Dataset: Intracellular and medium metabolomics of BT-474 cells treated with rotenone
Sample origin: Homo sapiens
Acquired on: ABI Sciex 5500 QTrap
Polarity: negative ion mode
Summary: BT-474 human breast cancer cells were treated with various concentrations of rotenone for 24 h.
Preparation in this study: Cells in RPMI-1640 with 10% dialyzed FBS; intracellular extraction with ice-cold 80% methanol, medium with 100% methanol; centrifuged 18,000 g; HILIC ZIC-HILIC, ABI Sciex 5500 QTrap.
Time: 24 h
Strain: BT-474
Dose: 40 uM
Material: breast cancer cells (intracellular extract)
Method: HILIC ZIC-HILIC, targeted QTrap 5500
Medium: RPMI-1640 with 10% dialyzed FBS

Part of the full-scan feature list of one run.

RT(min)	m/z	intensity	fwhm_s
6.67	115.004	1.1e6	5
6.67	87.009	1.2e4	10
6.69	78.960	5.8e3	8
6.72	78.960	3.9e3	6
6.74	74.007	1.6e3	7
6.76	408.011	2.1e3	5
6.89	73.033	2.6e4	12
6.91	71.014	4.3e4	7
6.91	99.009	3.7e3	13
7.05	71.014	4.4e4	5
7.07	79.957	6.8e3	10
7.09	78.960	2.2e3	6
7.11	128.035	6.7e3	7
7.13	120.012	2.2e4	12
7.15	408.011	9.2e2	16
7.17	120.012	5.9e5	10
7.17	74.007	1.9e5	9
7.21	115.004	1.8e4	5
7.21	78.960	2.8e3	6
7.25	78.960	4.2e3	5
7.29	115.004	1.8e5	5
7.29	78.960	1.4e3	6
7.39	78.960	2.5e3	5
7.46	115.004	3.5e6	10
7.46	71.014	1.3e6	10
7.46	408.011	2.1e3	4
7.48	71.014	2.9e5	12
7.63	408.011	1.0e3	6
7.83	78.960	1.5e3	10
7.92	426.020	2.0e3	12
7.94	408.011	3.5e3	13
8.01	408.011	2.9e3	4
8.15	78.960	2.1e3	19
8.19	71.014	4.9e4	29
8.29	120.012	2.7e3	5
8.31	408.011	1.9e2	9
8.40	99.009	1.7e3	34
8.41	74.007	1.4e3	10
8.84	111.009	4.7e5	34
9.14	173.009	4.4e4	39
12.79	156.078	3.3e5	18
12.81	131.083	4.8e6	18
15.16	156.078	3.0e2	14
15.19	131.083	3.9e3	18
